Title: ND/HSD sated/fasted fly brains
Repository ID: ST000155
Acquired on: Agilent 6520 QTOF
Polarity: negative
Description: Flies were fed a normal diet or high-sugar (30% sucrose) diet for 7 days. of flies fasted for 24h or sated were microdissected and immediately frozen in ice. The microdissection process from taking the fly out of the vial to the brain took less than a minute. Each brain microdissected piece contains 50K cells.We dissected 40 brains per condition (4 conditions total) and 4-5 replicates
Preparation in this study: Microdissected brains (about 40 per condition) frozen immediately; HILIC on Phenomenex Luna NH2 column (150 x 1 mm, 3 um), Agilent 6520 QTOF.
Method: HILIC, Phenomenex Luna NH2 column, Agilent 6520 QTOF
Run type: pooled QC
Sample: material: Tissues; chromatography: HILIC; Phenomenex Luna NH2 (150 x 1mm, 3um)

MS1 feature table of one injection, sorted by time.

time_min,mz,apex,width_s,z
18.75,1041.045,1.3e3,12,-
18.75,365.987,1.2e3,6,-
18.75,189.058,1.1e3,10,-
18.75,128.036,1.1e3,12,-
18.77,503.961,1.5e3,12,-
18.77,691.980,8.6e2,41,-
18.77,170.045,7.8e2,8,-
18.82,59.015,1.3e3,11,-
18.82,504.072,8.5e2,6,-
18.83,705.990,1.8e3,10,-
18.83,58.031,1.2e3,11,-
18.83,210.914,1.1e3,9,-
18.85,71.015,2.1e3,10,-
18.85,387.044,1.8e3,6,-
18.85,369.987,1.2e3,10,-
18.85,171.139,8.5e2,61,-
18.85,70.031,8.1e2,9,-
18.85,233.980,7.8e2,11,-
18.87,112.040,2.3e3,9,-
18.87,132.032,2.3e3,8,-
18.88,156.948,9.9e2,7,-
18.88,122.968,8.2e2,22,-
18.88,192.905,8.0e2,10,-
18.97,116.971,2.3e3,6,-
18.97,98.959,7.7e2,6,-
18.97,274.890,6.8e2,6,-
19.00,134.026,2.3e3,5,-
19.00,396.873,2.1e3,6,-
19.00,71.021,2.1e3,6,-
19.00,155.955,1.8e3,6,-
19.00,73.037,1.0e3,6,-
19.00,187.105,7.6e2,11,-
19.02,71.028,2.0e3,8,-
19.02,152.061,1.2e3,6,-
19.02,392.957,7.3e2,5,-
19.05,74.038,2.0e3,8,-
19.05,155.963,1.8e3,8,-
19.05,210.932,1.1e3,9,-
19.05,270.897,9.1e2,6,-
19.07,462.945,8.1e2,12,-
19.07,116.022,7.8e2,8,-
19.08,314.982,2.3e3,8,-
19.08,156.963,1.6e3,8,-
19.08,255.249,1.1e3,8,-
19.08,317.999,9.7e2,7,-
19.08,122.048,9.0e2,8,-
19.08,534.821,7.7e2,11,-
19.10,474.853,1.4e3,11,-
19.10,553.078,1.0e3,7,-
19.10,397.877,9.1e2,9,-
19.10,440.885,8.8e2,10,-
19.12,516.992,8.6e2,7,-
19.12,214.929,7.6e2,9,-
19.12,312.915,6.9e2,9,-
19.13,498.981,2.4e3,5,-
19.13,307.007,1.8e3,8,-
19.13,351.011,1.2e3,6,-
19.13,525.077,1.1e3,5,-
19.13,480.970,8.4e2,7,-
19.13,421.997,7.5e2,6,-
19.15,266.945,1.9e3,6,-
19.15,414.877,1.0e3,12,-
19.15,414.980,9.4e2,6,-
19.15,395.874,8.5e2,7,-
19.15,430.841,7.2e2,14,-
19.15,524.972,7.2e2,8,-
19.17,384.987,1.4e3,7,-
19.17,142.037,1.1e3,7,-
19.17,1030.014,8.1e2,122,-
19.17,122.970,7.7e2,6,-
19.18,234.925,1.5e3,9,-
19.18,176.983,8.0e2,6,-
19.20,335.902,1.9e3,20,-
19.20,356.990,1.2e3,9,-
19.20,354.861,8.5e2,6,-
19.20,349.903,6.9e2,15,-
19.22,426.083,1.2e3,14,-
19.22,447.061,8.4e2,16,-
19.22,302.536,7.3e2,9,-
19.23,356.889,1.3e3,10,-
19.23,628.054,1.1e3,12,-
19.23,329.030,1.1e3,16,-
19.23,350.898,1.0e3,13,-
19.25,194.935,2.2e3,16,-
19.25,134.918,2.2e3,12,-
19.25,523.044,1.4e3,10,-
19.25,412.831,1.1e3,12,-
19.25,311.903,9.5e2,18,-
19.25,353.859,6.8e2,19,-
19.27,290.872,1.9e3,14,-
19.27,216.911,1.6e3,12,-
19.27,234.919,1.6e3,7,-
19.27,518.849,1.0e3,14,-
19.27,236.912,8.0e2,4,-
19.28,253.913,2.3e3,10,-
19.28,176.933,1.7e3,9,-
19.28,452.875,1.0e3,12,1
19.28,283.265,7.1e2,16,-
19.30,370.870,2.1e3,22,-
19.30,233.926,1.5e3,16,-
